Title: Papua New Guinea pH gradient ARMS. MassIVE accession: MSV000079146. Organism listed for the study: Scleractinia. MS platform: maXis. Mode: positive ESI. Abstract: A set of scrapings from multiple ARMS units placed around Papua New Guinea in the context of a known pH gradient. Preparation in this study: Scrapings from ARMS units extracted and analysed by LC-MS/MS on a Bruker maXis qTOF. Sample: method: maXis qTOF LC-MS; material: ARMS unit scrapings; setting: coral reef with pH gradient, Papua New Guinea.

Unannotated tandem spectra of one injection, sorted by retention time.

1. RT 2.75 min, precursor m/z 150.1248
135.1039 / 1000, 134.0941 / 810, 120.0802 / 198, 136.1097 / 166, 90.9073 / 122, 108.0883 / 119, 121.0810 / 119, 107.0707 / 104, 133.0842 / 92, 105.9513 / 87, 122.0963 / 87, 137.0578 / 64, 135.0707 / 53, 119.0739 / 47, 134.9990 / 47

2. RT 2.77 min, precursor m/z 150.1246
135.1035 / 1000, 134.0968 / 380, 150.1245 / 181, 116.9337 / 127, 120.0781 / 105, 108.0946 / 98, 136.1117 / 96, 93.0353 / 91, 118.0610 / 88, 121.0841 / 88, 97.9591 / 74, 138.0896 / 69, 117.0736 / 43

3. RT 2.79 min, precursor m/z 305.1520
305.1562 / 1000, 175.0605 / 116, 138.0216 / 102, 223.0289 / 93, 224.9441 / 92, 173.0702 / 90, 143.0705 / 88, 269.9085 / 88, 115.0837 / 86, 226.0558 / 82, 258.0006 / 82, 137.0153 / 80, 153.0339 / 76, 189.0128 / 76, 281.9213 / 72, 121.0977 / 70, 110.0711 / 69, 113.0539 / 69

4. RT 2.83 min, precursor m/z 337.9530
278.8835 / 1000, 197.9640 / 734, 199.9644 / 734, 276.8880 / 469, 280.8796 / 412, 184.0820 / 153, 280.9263 / 139, 119.0503 / 128, 200.9641 / 128, 196.9918 / 124, 217.1240 / 122, 174.0849 / 119, 295.1898 / 117, 199.1035 / 115, 196.9610 / 113, 207.0615 / 113, 237.9254 / 113, 258.9188 / 113

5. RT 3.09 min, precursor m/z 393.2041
393.2084 / 1000, 120.0863 / 130, 359.1844 / 119, 224.0283 / 109, 279.1354 / 109, 130.0524 / 103, 233.0783 / 103, 333.3901 / 101, 335.1585 / 101, 158.0598 / 99, 220.9440 / 99, 290.0148 / 98, 232.1494 / 96, 335.1330 / 96, 235.1154 / 95, 173.1354 / 93, 222.1170 / 93, 320.1834 / 93

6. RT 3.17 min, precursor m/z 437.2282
211.9238 / 1000, 321.1211 / 961, 254.1374 / 872, 153.1422 / 833, 232.9934 / 808, 229.1333 / 795, 342.1210 / 756, 136.0599 / 743, 250.9399 / 743, 170.0775 / 731, 328.8780 / 731, 206.8753 / 718, 361.2018 / 705, 404.1189 / 693, 125.0562 / 667, 180.1420 / 667, 378.0053 / 654, 213.1453 / 641

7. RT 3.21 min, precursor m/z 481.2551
436.0486 / 1000, 395.0056 / 741, 257.0651 / 690, 356.3996 / 664, 157.1433 / 578, 219.9074 / 569, 213.9658 / 535, 393.0032 / 526, 350.1452 / 517, 449.2259 / 517, 208.0452 / 509, 272.9526 / 509, 174.0851 / 491, 226.0411 / 483, 358.2393 / 474, 156.0823 / 465, 237.1283 / 465, 376.2010 / 465

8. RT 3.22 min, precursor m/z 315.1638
135.0905 / 1000, 107.0480 / 522, 147.0941 / 461, 132.0988 / 382, 112.1101 / 289, 194.9721 / 272, 312.0881 / 272, 175.0039 / 268, 186.9148 / 263, 173.0573 / 241, 207.1140 / 241, 175.0712 / 237, 183.1087 / 232, 125.0653 / 228, 287.1452 / 228, 110.0859 / 224, 151.9969 / 219, 185.1233 / 219

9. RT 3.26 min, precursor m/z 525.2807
169.0955 / 1000, 255.1191 / 699, 324.8019 / 670, 166.1093 / 651, 323.1577 / 651, 384.0937 / 651, 104.1056 / 641, 303.1280 / 631, 477.1367 / 582, 317.9092 / 553, 321.1929 / 553, 261.1464 / 543, 352.1106 / 543, 279.0950 / 524, 426.1978 / 514, 143.1135 / 505, 260.1343 / 485, 440.9043 / 466

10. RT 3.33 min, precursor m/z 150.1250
135.1030 / 1000, 134.0963 / 792, 120.0817 / 481, 150.1284 / 384, 136.1058 / 313, 106.0680 / 199, 107.0686 / 164, 57.0557 / 162, 91.0572 / 127, 108.0887 / 125, 119.0739 / 114, 131.8655 / 114, 121.0935 / 110, 90.9755 / 106, 103.0543 / 87, 68.0023 / 83, 134.9595 / 81, 109.0837 / 71

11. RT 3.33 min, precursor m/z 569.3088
569.3110 / 1000, 433.8199 / 159, 327.0113 / 146, 447.4135 / 146, 266.9413 / 144, 390.9809 / 142, 278.1181 / 129, 467.0823 / 125, 483.1981 / 118, 390.9101 / 105, 377.2166 / 103, 444.3960 / 103, 423.2934 / 101, 565.9528 / 101, 248.9735 / 99, 405.9416 / 99, 459.0054 / 99, 308.2008 / 97

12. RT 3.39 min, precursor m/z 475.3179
475.3215 / 1000, 179.0406 / 211, 232.0467 / 190, 313.2174 / 190, 220.9355 / 175, 250.1147 / 175, 473.3269 / 172, 159.1152 / 166, 222.1203 / 166, 401.0245 / 163, 377.8044 / 160, 465.1745 / 157, 209.9785 / 151, 251.1513 / 148, 253.0948 / 148, 175.0105 / 145, 359.8756 / 145, 298.0933 / 142

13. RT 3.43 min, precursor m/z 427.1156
188.1188 / 1000, 228.9991 / 780, 254.0111 / 724, 221.0836 / 527, 228.0036 / 527, 326.9360 / 504, 413.1312 / 496, 305.9308 / 488, 173.0933 / 480, 161.1022 / 465, 215.1056 / 449, 412.1124 / 449, 177.1683 / 441, 232.9209 / 441, 252.0214 / 441, 263.1313 / 433, 154.1193 / 425, 286.0873 / 425

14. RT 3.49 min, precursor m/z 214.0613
160.0869 / 1000, 167.0946 / 986, 206.0473 / 902, 207.0462 / 850, 175.1082 / 812, 189.1240 / 512, 131.0600 / 380, 146.0813 / 376, 174.1046 / 352, 199.0394 / 313, 203.1219 / 300, 211.9767 / 300, 97.9887 / 275, 152.0755 / 268, 180.0353 / 247, 162.0205 / 244, 198.0381 / 233, 161.0992 / 223

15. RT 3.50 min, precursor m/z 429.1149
429.1208 / 1000, 427.1231 / 766, 414.0975 / 171, 188.1174 / 122, 384.0703 / 113, 412.0997 / 103, 148.0044 / 81, 271.1757 / 71, 333.1802 / 62, 343.2526 / 62, 115.0945 / 60, 116.0916 / 59, 159.0978 / 57, 175.1126 / 54, 225.1205 / 54, 232.9270 / 54, 256.8800 / 54, 319.1737 / 54

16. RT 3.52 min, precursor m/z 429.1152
427.1237 / 1000, 413.0786 / 278, 253.9063 / 238, 333.1730 / 238, 372.9002 / 234, 188.1201 / 230, 336.0417 / 226, 197.9122 / 222, 395.9595 / 222, 226.0412 / 218, 310.9535 / 218, 180.0862 / 214, 251.9849 / 214, 258.0521 / 214, 141.1017 / 210, 280.8534 / 206, 294.8929 / 206, 364.0600 / 206

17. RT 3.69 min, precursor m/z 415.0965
175.1097 / 1000, 413.1032 / 756, 162.1018 / 254, 174.1003 / 254, 188.1190 / 188, 191.1288 / 175, 285.9160 / 175, 256.0421 / 165, 399.0709 / 152, 401.0931 / 150, 341.0366 / 147, 368.1808 / 147, 240.9132 / 145, 253.1397 / 145, 107.9747 / 137, 319.1670 / 137, 398.0934 / 135, 190.2026 / 132

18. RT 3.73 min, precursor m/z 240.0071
146.0698 / 1000, 160.0865 / 323, 224.9857 / 298, 226.9835 / 268, 133.0688 / 206, 134.0247 / 147, 172.0217 / 136, 238.0021 / 136, 112.9903 / 132, 223.9748 / 128, 213.1290 / 117, 211.9816 / 109, 117.9622 / 108, 123.0501 / 106, 169.0227 / 106, 175.8696 / 106, 114.9214 / 100, 136.0877 / 98

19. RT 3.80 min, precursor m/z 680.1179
678.1347 / 1000, 484.5289 / 390, 516.0461 / 369, 184.0713 / 338, 353.0333 / 287, 442.1124 / 287, 457.2758 / 287, 496.3584 / 282, 101.9501 / 277, 397.0172 / 267, 138.0895 / 256, 147.0760 / 246, 271.9822 / 246, 433.8241 / 236, 513.8467 / 226, 461.8495 / 220, 179.9552 / 215, 571.2300 / 215

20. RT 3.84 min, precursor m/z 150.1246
135.1029 / 1000, 134.0953 / 372, 150.1278 / 133, 120.0796 / 125, 136.1066 / 114, 121.0866 / 101, 92.0587 / 62, 108.0819 / 60, 148.1154 / 60, 115.9070 / 56, 93.0716 / 53, 135.0667 / 51, 122.0913 / 50, 137.1111 / 50, 136.8642 / 46, 132.9003 / 44

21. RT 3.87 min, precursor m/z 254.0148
207.0460 / 1000, 206.0483 / 552, 239.9959 / 422, 238.0012 / 417, 246.0077 / 409, 247.0046 / 404, 225.9910 / 375, 139.0781 / 333, 174.1033 / 309, 199.0418 / 290, 223.9901 / 245, 131.0577 / 230, 192.0400 / 201, 159.0775 / 198, 152.0875 / 195, 167.0902 / 195, 191.0292 / 195, 158.1901 / 190

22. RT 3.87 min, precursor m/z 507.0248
507.0298 / 1000, 505.0332 / 772, 188.1188 / 102, 220.1226 / 82, 263.1439 / 75, 348.0215 / 75, 418.3532 / 72, 290.1440 / 67, 311.0864 / 67, 178.1254 / 66, 213.0669 / 64, 341.7089 / 64, 335.9610 / 63, 369.4335 / 63, 377.1546 / 63, 266.0316 / 62, 305.1302 / 62, 187.1109 / 61

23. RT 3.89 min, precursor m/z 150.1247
135.1037 / 1000, 134.0964 / 443, 150.1246 / 146, 136.1079 / 109, 120.0811 / 89, 121.0825 / 54, 106.0638 / 50, 122.0970 / 47, 133.0545 / 41

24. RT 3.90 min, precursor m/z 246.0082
231.9884 / 1000, 230.9948 / 560, 239.9922 / 539, 200.0397 / 375, 223.9787 / 305, 238.9995 / 252, 195.0861 / 228, 174.1036 / 215, 117.0521 / 209, 205.0763 / 209, 123.0791 / 206, 159.0824 / 206, 178.0117 / 206, 204.9765 / 203, 241.0097 / 197, 193.0732 / 188, 225.9919 / 188, 213.0150 / 185

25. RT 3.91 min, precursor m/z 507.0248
505.0346 / 1000, 266.0312 / 164, 252.0098 / 159, 235.9965 / 147, 492.0080 / 144, 394.1253 / 106, 154.1247 / 103, 338.3782 / 96, 406.7337 / 93, 414.4969 / 93, 429.1273 / 93, 432.0577 / 90, 334.1520 / 86, 254.0155 / 83, 174.1067 / 82, 311.1125 / 82, 505.2324 / 82, 408.1638 / 80

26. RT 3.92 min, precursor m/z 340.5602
217.0752 / 1000, 234.0773 / 828, 223.9075 / 774, 259.0065 / 763, 154.0852 / 753, 319.0823 / 753, 276.8959 / 742, 158.0983 / 731, 276.9555 / 720, 168.1114 / 688, 128.1087 / 677, 253.0009 / 645, 216.9491 / 634, 319.0390 / 624, 325.0434 / 624, 187.0433 / 613, 188.1185 / 602, 214.9370 / 602

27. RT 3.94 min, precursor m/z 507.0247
507.0319 / 1000, 505.0351 / 649, 252.0126 / 73, 156.1025 / 55, 333.0393 / 52, 295.1294 / 51, 494.0103 / 50, 357.8823 / 49, 266.0317 / 49, 394.4094 / 49, 147.0765 / 48, 192.0463 / 48, 349.1561 / 45, 403.0490 / 44, 105.0685 / 42, 140.0337 / 41, 337.2731 / 41, 218.1466 / 40

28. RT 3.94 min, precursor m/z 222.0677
174.1021 / 1000, 207.0455 / 771, 175.1032 / 755, 161.0968 / 721, 202.1335 / 530, 160.0911 / 498, 188.1214 / 463, 187.1126 / 460, 201.0422 / 390, 214.0564 / 352, 213.0602 / 336, 146.0728 / 333, 203.1349 / 333, 147.0760 / 330, 189.1207 / 289, 109.0695 / 263, 152.0677 / 244, 129.0466 / 235

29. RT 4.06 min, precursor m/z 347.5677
135.0013 / 1000, 300.0995 / 909, 126.0241 / 883, 331.1597 / 857, 148.0450 / 792, 285.9350 / 792, 328.0380 / 766, 188.1193 / 753, 285.0950 / 753, 188.0756 / 701, 283.0957 / 701, 291.1962 / 688, 302.9269 / 688, 173.0887 / 675, 227.1405 / 662, 258.1127 / 662, 318.1717 / 662, 232.1196 / 649

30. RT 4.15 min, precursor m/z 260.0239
260.0268 / 1000, 214.0524 / 513, 246.0009 / 489, 252.0108 / 486, 245.0038 / 412, 253.0120 / 308, 213.0553 / 306, 247.0031 / 279, 254.0114 / 227, 238.0036 / 179, 174.1029 / 134, 240.0011 / 110, 236.9463 / 107, 255.0163 / 95, 198.0324 / 94, 240.9946 / 91, 206.0342 / 88, 162.9208 / 79

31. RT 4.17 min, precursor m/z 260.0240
253.0163 / 1000, 246.0037 / 820, 214.0572 / 592, 245.0020 / 519, 254.0093 / 486, 213.0568 / 461, 252.0143 / 446, 238.0041 / 423, 99.9428 / 344, 247.0029 / 337, 239.0007 / 261, 205.0362 / 167, 200.0459 / 165, 206.0352 / 165, 221.0809 / 165, 162.0790 / 162, 255.2339 / 162, 158.9474 / 160

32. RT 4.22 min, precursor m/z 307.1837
109.1024 / 1000, 131.0853 / 182, 210.0135 / 170, 139.0010 / 165, 149.0110 / 163, 109.0672 / 158, 134.0942 / 148, 199.9389 / 143, 279.1119 / 138, 262.9540 / 135, 162.0662 / 133, 127.1124 / 121, 105.0683 / 113, 187.0782 / 113, 287.1758 / 113, 110.1026 / 111, 137.0929 / 111, 201.0457 / 108

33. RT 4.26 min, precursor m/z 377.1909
135.0805 / 1000, 209.1128 / 285, 136.9228 / 158, 279.1452 / 129, 331.0500 / 122, 212.0403 / 117, 285.0866 / 116, 238.9402 / 104, 324.1606 / 104, 131.0011 / 101, 192.8854 / 99, 258.1035 / 97, 259.9388 / 97, 335.0505 / 97, 123.1168 / 96, 284.0815 / 94, 318.0231 / 94, 325.0462 / 94

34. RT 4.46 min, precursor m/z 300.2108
128.0714 / 1000, 142.0854 / 713, 100.0771 / 276, 143.0852 / 135, 205.0993 / 124, 130.0734 / 115, 188.0912 / 115, 178.1182 / 111, 229.0345 / 102, 156.0377 / 100, 101.9500 / 99, 171.0188 / 95, 194.1091 / 95, 213.9195 / 88, 129.0769 / 86, 169.0957 / 84, 145.0679 / 80, 198.9076 / 80

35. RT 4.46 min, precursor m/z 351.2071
136.9214 / 1000, 172.9409 / 429, 154.9347 / 279, 349.1753 / 208, 302.0379 / 148, 109.0611 / 135, 204.9568 / 130, 335.1125 / 130, 169.1035 / 128, 185.0965 / 122, 116.9597 / 119, 239.1218 / 119, 138.9237 / 115, 164.1021 / 113, 306.8578 / 113, 156.9390 / 111, 267.0591 / 108, 268.0519 / 108

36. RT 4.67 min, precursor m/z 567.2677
474.2503 / 1000, 440.1067 / 723, 353.1497 / 643, 451.7226 / 607, 504.2538 / 589, 505.2578 / 580, 299.1392 / 553, 319.2308 / 545, 320.1488 / 545, 504.9805 / 527, 339.2527 / 518, 370.1613 / 518, 442.2721 / 491, 554.2398 / 491, 304.1929 / 482, 522.2629 / 482, 330.1431 / 473, 142.9518 / 464

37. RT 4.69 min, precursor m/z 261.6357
231.1441 / 1000, 179.1098 / 511, 204.1165 / 504, 246.1270 / 482, 239.1765 / 475, 144.0889 / 467, 181.0808 / 467, 236.9594 / 460, 227.0443 / 438, 145.1058 / 409, 181.9818 / 402, 213.1250 / 402, 163.1393 / 394, 157.0907 / 387, 227.1763 / 380, 160.1284 / 350, 222.9902 / 343, 201.0827 / 336

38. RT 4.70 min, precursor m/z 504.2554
486.2540 / 1000, 399.2169 / 713, 114.0569 / 634, 261.1493 / 634, 226.1306 / 623, 220.8703 / 584, 487.2584 / 564, 121.0670 / 554, 502.4552 / 544, 139.0311 / 535, 315.2034 / 535, 329.0332 / 524, 406.2462 / 515, 183.1112 / 505, 387.0600 / 495, 274.0736 / 485, 260.1371 / 475, 301.1281 / 475

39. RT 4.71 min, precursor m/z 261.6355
234.9417 / 1000, 144.0624 / 987, 111.0776 / 867, 164.9516 / 853, 128.0472 / 840, 157.1080 / 814, 213.1190 / 774, 231.1349 / 774, 147.0782 / 734, 178.1229 / 734, 106.0741 / 707, 249.0015 / 707, 113.9613 / 680, 125.0228 / 653, 182.9684 / 640, 185.0146 / 640, 147.1145 / 627, 222.9366 / 613

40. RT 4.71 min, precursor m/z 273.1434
244.1341 / 1000, 113.9853 / 613, 133.1009 / 449, 188.1015 / 378, 253.1385 / 369, 197.0950 / 360, 183.1191 / 338, 201.1108 / 316, 222.1409 / 316, 166.0808 / 302, 211.1479 / 302, 99.9883 / 298, 165.1459 / 293, 175.0972 / 293, 212.1005 / 289, 181.0941 / 284, 198.0999 / 284, 159.1175 / 280

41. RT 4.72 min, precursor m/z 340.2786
340.2831 / 1000, 156.1334 / 144, 154.1338 / 106, 204.9903 / 90, 217.1972 / 90, 178.9100 / 86, 248.1041 / 86, 284.2114 / 86, 95.0829 / 83, 149.0981 / 83, 100.1097 / 79, 159.0824 / 77, 213.1219 / 77, 118.9500 / 76, 229.1241 / 76, 123.0788 / 74, 243.2193 / 74, 295.2751 / 73

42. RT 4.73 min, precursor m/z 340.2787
119.0848 / 1000, 252.2362 / 785, 156.1374 / 735, 100.0740 / 686, 152.9848 / 686, 226.1805 / 686, 298.2584 / 657, 95.0844 / 647, 179.0354 / 637, 189.0431 / 617, 209.0741 / 617, 265.0913 / 617, 270.2437 / 598, 274.9013 / 598, 188.9090 / 588, 203.0065 / 579, 155.0892 / 559, 107.0460 / 539

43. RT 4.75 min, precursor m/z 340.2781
340.2821 / 1000, 142.1234 / 186, 109.1013 / 116, 270.2451 / 105, 162.9489 / 80, 95.0559 / 78, 119.0934 / 75, 141.0709 / 75, 127.0741 / 73, 252.1807 / 72, 279.1547 / 71, 281.1735 / 70, 139.0078 / 66, 147.1195 / 64, 105.0661 / 63, 156.1455 / 63, 121.0671 / 62, 123.1143 / 62

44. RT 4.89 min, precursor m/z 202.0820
115.0555 / 1000, 142.0652 / 517, 170.0582 / 387, 141.0557 / 286, 143.0679 / 123, 115.9926 / 60, 116.0517 / 58, 134.0572 / 56, 197.9906 / 53, 113.0329 / 53, 149.1300 / 52, 160.0733 / 51, 169.0453 / 51, 115.0070 / 49, 117.0631 / 49, 140.0498 / 48, 145.0557 / 47, 114.0486 / 47

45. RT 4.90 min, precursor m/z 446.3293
148.1111 / 1000, 281.0769 / 192, 423.3267 / 192, 133.0882 / 189, 201.0999 / 186, 318.1719 / 186, 285.0011 / 183, 363.2111 / 183, 350.9315 / 171, 134.9181 / 168, 249.0083 / 168, 385.2257 / 165, 303.1246 / 162, 412.2701 / 159, 426.2226 / 152, 157.1134 / 149, 384.1484 / 146, 105.0744 / 143

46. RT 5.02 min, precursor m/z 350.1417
130.0862 / 1000, 131.0877 / 121, 132.0965 / 79, 147.1145 / 69, 144.1271 / 68, 119.0870 / 67, 148.0479 / 66, 221.0392 / 65, 306.2057 / 64, 263.2217 / 60, 294.1140 / 60, 128.0316 / 56, 333.0639 / 56, 91.0515 / 55, 108.0511 / 54, 135.1146 / 54, 277.1136 / 52, 158.1027 / 51

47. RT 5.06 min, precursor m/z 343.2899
240.2329 / 1000, 183.1720 / 348, 241.2381 / 182, 95.0868 / 115, 177.0123 / 113, 222.8274 / 113, 108.0140 / 111, 249.0997 / 111, 91.0555 / 107, 175.1084 / 103, 123.1157 / 98, 189.0954 / 98, 209.0925 / 98, 184.1797 / 94, 142.0705 / 90, 225.0402 / 88, 271.1859 / 88, 168.0853 / 86

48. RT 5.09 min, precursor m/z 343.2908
181.0176 / 1000, 199.0277 / 684, 240.2307 / 260, 213.0419 / 227, 195.0322 / 219, 217.0373 / 198, 135.1171 / 197, 199.0686 / 177, 225.0421 / 156, 205.0493 / 155, 231.0532 / 147, 153.0240 / 144, 95.0813 / 135, 119.0872 / 133, 121.0980 / 119, 105.0725 / 112, 183.0211 / 111, 135.0593 / 100

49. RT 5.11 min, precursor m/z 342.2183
181.0160 / 1000, 199.0257 / 503, 195.0316 / 388, 213.0429 / 311, 109.1011 / 193, 217.0378 / 173, 135.1167 / 169, 200.0306 / 162, 226.0432 / 138, 225.0406 / 133, 121.1022 / 124, 149.1318 / 111, 231.0504 / 107, 107.0847 / 106, 214.0506 / 104, 205.1273 / 102, 213.1628 / 101, 175.1458 / 96

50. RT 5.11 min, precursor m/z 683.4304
125.0951 / 1000, 227.1854 / 898, 274.1594 / 839, 539.8419 / 809, 597.4089 / 780, 360.8882 / 765, 411.1429 / 765, 406.2504 / 736, 342.2133 / 721, 296.0933 / 706, 410.2636 / 691, 469.9168 / 691, 505.6776 / 691, 632.1702 / 677, 444.8282 / 662, 565.2759 / 662, 572.3483 / 662, 621.1995 / 662

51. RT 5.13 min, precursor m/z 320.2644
278.2463 / 1000, 320.2673 / 849, 107.0862 / 268, 135.1165 / 247, 93.0679 / 209, 280.2632 / 181, 109.1018 / 172, 279.2484 / 166, 303.2371 / 162, 111.0988 / 151, 217.0862 / 151, 210.9662 / 149, 151.1491 / 136, 207.0560 / 136, 95.0875 / 132, 182.1499 / 132, 188.9282 / 132, 205.1588 / 132

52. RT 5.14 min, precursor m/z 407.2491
405.2201 / 1000, 306.0630 / 773, 405.2786 / 636, 299.2044 / 627, 299.1413 / 600, 389.1967 / 600, 277.8993 / 591, 275.2713 / 582, 179.1073 / 555, 358.1337 / 545, 202.1313 / 536, 325.2719 / 536, 371.2340 / 536, 388.2902 / 527, 95.0501 / 518, 286.2050 / 509, 179.1793 / 491, 185.0095 / 491

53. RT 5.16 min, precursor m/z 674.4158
554.3823 / 1000, 555.3853 / 531, 494.3517 / 233, 556.3830 / 231, 434.3346 / 223, 504.3723 / 202, 547.2014 / 184, 497.7034 / 168, 425.9062 / 166, 439.9271 / 161, 536.3846 / 161, 501.2573 / 158, 149.1324 / 153, 361.2933 / 153, 606.8152 / 150, 553.4294 / 148, 613.3877 / 145, 200.9532 / 142

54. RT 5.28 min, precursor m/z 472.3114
148.1108 / 1000, 149.1127 / 137, 292.2616 / 105, 265.2074 / 102, 137.1321 / 84, 393.1912 / 82, 223.0881 / 81, 118.0725 / 79, 262.1116 / 76, 295.9286 / 76, 300.1512 / 74, 104.1053 / 72, 206.1602 / 72, 273.0793 / 71, 334.2666 / 71, 132.0780 / 69, 97.0334 / 68, 387.1764 / 68

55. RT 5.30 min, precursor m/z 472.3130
148.1122 / 1000, 164.9263 / 239, 149.1138 / 211, 232.9268 / 153, 408.1623 / 149, 138.9749 / 144, 173.0232 / 144, 293.9399 / 144, 211.1309 / 136, 235.2013 / 136, 133.0908 / 131, 147.1064 / 131, 302.2518 / 131, 339.1094 / 131, 145.0988 / 125, 195.1165 / 123, 227.0385 / 119, 339.8648 / 112

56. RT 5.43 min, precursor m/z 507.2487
488.4126 / 1000, 264.2010 / 669, 489.4072 / 621, 261.1432 / 556, 288.9118 / 508, 151.1124 / 500, 467.2806 / 492, 109.1046 / 476, 149.0692 / 476, 158.9597 / 476, 403.7756 / 476, 292.1140 / 460, 348.9806 / 460, 244.8956 / 443, 156.0599 / 435, 259.0793 / 435, 346.2051 / 427, 217.1566 / 419

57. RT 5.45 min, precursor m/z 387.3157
115.0863 / 1000, 116.0707 / 534, 98.0831 / 124, 333.3032 / 124, 275.1255 / 120, 111.1154 / 114, 254.2611 / 110, 219.2081 / 102, 291.0464 / 102, 351.2888 / 102, 99.0690 / 100, 161.1373 / 100, 117.0713 / 97, 121.0989 / 95, 285.1114 / 95, 307.1602 / 95, 97.0765 / 94, 145.0650 / 94

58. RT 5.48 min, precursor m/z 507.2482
365.1991 / 1000, 313.9640 / 985, 100.1136 / 970, 418.8901 / 926, 488.3732 / 911, 239.0746 / 896, 264.1647 / 881, 278.8682 / 881, 482.0910 / 881, 126.0238 / 866, 262.1114 / 866, 280.1459 / 866, 243.1384 / 851, 203.1762 / 836, 403.3427 / 836, 490.2222 / 836, 187.0884 / 821, 248.1980 / 821

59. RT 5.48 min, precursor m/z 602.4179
427.3207 / 1000, 249.1485 / 860, 463.3393 / 821, 566.4055 / 542, 481.3534 / 539, 464.3503 / 390, 567.4044 / 341, 241.1894 / 292, 409.3133 / 287, 445.3275 / 284, 104.0714 / 267, 165.1280 / 248, 141.1280 / 235, 482.3629 / 221, 154.1287 / 211, 267.1579 / 206, 323.2140 / 206, 428.3249 / 201

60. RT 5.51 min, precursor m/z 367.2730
197.2002 / 1000, 281.2596 / 697, 198.2001 / 137, 282.2585 / 122, 131.0165 / 112, 227.1172 / 101, 305.9125 / 97, 251.0941 / 91, 107.0837 / 89, 259.1202 / 88, 186.9207 / 83, 193.0035 / 83, 293.0659 / 83, 295.1244 / 83, 283.2155 / 81, 144.9642 / 79, 145.0960 / 79, 273.9085 / 79
